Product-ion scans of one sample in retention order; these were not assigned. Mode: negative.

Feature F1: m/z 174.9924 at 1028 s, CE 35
102.0959 : 0.146
80.1164 : 0.142
66.9573 : 0.143
66.0043 : 0.138
60.0485 : 0.148
59.0136 : 1.000
51.0260 : 0.175

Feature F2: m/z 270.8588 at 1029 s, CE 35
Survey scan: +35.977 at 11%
258.2522 : 0.582
215.9985 : 0.654
113.1432 : 0.688
59.0134 : 1.000

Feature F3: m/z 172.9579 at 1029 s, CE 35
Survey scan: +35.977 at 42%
154.9468 : 1.000
149.9899 : 0.401
124.5633 : 0.333
121.2832 : 0.317
98.9187 : 0.352
85.4050 : 0.290
74.6161 : 0.361
73.6161 : 0.422
67.1031 : 0.289
66.1744 : 0.314
66.1636 : 0.330
63.2495 : 0.282
58.4097 : 0.308
56.7631 : 0.341

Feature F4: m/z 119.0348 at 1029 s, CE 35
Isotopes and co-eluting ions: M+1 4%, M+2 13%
59.0135 : 1.000

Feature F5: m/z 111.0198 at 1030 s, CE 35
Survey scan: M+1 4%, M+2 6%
111.0194 : 1.000
103.4762 : 0.316
103.0982 : 0.293
83.2399 : 0.297
71.3189 : 0.329
65.7023 : 0.366
65.3688 : 0.323
59.3280 : 0.380

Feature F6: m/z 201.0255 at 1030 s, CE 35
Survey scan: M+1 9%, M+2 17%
173.5537 : 0.202
164.6705 : 0.114
163.7023 : 0.087
126.2957 : 0.088
110.6362 : 0.093
87.5064 : 0.088
85.6896 : 0.089
81.4848 : 0.095
62.7963 : 0.097
59.0135 : 1.000
55.5751 : 0.084

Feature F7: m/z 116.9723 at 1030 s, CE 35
99.9254 : 0.771
73.0290 : 0.809
70.9273 : 0.418
62.8848 : 0.509
62.0825 : 0.501
59.0134 : 1.000
54.0198 : 0.506

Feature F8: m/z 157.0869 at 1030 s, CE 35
59.0135 : 1.000

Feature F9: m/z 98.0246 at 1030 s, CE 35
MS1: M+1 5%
84.2209 : 0.938
82.4510 : 0.934
60.9927 : 1.000

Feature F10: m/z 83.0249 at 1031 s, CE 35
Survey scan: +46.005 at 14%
83.0247 : 1.000
67.9464 : 0.874
62.4590 : 0.922

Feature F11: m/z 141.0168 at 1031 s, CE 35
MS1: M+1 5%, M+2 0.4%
59.0135 : 1.000

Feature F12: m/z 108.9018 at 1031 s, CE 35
99.0447 : 0.941
86.3021 : 0.862
70.7408 : 1.000
70.3592 : 0.793
51.4763 : 0.899

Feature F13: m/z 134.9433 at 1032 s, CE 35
120.9104 : 0.487
107.0354 : 0.503
92.0248 : 0.566
87.8785 : 0.551
70.8853 : 0.501
68.0626 : 0.499
59.0135 : 1.000
57.9526 : 0.609

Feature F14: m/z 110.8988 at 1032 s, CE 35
82.5834 : 0.922
71.7787 : 0.749
71.4333 : 0.943
66.6504 : 0.866
62.3329 : 0.885
59.9653 : 0.995
58.7300 : 0.832
57.6370 : 1.000
55.8140 : 0.808
51.6891 : 0.882

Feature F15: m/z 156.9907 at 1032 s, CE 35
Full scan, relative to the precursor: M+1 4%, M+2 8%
59.0135 : 1.000

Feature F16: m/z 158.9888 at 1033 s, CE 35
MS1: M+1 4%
61.0176 : 0.046
59.0135 : 1.000

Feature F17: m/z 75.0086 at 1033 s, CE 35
75.0082 : 1.000
73.0875 : 0.296
58.9731 : 0.313
58.8517 : 0.308
56.9807 : 0.301
50.7356 : 0.308

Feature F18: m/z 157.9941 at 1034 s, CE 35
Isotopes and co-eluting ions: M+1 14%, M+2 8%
60.0169 : 0.286
59.0135 : 1.000

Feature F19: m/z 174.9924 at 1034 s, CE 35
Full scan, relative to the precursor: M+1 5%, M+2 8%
79.9791 : 0.161
59.0135 : 1.000
52.8979 : 0.154
51.9328 : 0.138

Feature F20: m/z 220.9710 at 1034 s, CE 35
171.0186 : 0.448
166.9828 : 0.831
149.8212 : 0.515
136.9597 : 0.455
59.0134 : 1.000

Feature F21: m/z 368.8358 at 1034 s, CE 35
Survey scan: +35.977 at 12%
355.4032 : 0.939
334.3991 : 0.779
282.3085 : 0.879
265.2121 : 0.875
244.1140 : 0.907
149.9902 : 1.000
149.9777 : 0.901
132.9461 : 0.787
125.0320 : 0.928
76.0316 : 0.824
65.9659 : 0.746

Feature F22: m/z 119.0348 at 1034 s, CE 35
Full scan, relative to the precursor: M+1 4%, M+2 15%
59.0135 : 1.000

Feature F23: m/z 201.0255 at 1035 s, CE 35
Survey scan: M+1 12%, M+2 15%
175.3858 : 0.085
168.4064 : 0.090
148.6642 : 0.069
122.6030 : 0.086
59.0135 : 1.000
57.8428 : 0.071
50.3037 : 0.070

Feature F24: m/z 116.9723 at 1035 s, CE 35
73.0290 : 0.630
63.9416 : 0.342
59.0134 : 1.000
55.9283 : 0.352

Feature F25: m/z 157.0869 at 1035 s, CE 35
59.0135 : 1.000

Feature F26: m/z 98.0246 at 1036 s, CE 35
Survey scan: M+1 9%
95.8947 : 0.903
74.5645 : 0.980
68.2109 : 1.000
59.7537 : 0.912

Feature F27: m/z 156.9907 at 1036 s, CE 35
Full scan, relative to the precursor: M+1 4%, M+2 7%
59.0135 : 1.000

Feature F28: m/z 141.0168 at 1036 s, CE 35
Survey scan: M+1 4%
59.0135 : 1.000

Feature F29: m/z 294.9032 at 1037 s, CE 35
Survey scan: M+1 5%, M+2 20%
278.9803 : 0.099
277.0421 : 0.102
271.1599 : 0.121
257.2729 : 0.089
246.7420 : 0.098
215.8752 : 0.091
202.8836 : 0.092
130.9297 : 0.085
83.9072 : 0.099
74.0068 : 0.092
59.0135 : 1.000

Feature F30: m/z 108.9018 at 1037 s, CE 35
94.5089 : 0.797
76.1617 : 0.761
68.9239 : 0.760
59.7690 : 1.000

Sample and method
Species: Vibrio cholerae
MS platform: Thermo Fusion Orbitrap
Study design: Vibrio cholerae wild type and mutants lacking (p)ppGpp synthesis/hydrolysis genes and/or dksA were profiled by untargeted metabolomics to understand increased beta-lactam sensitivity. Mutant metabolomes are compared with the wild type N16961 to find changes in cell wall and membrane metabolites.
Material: bacterial cells
Strain: N16961 background
Method: hilic neg
This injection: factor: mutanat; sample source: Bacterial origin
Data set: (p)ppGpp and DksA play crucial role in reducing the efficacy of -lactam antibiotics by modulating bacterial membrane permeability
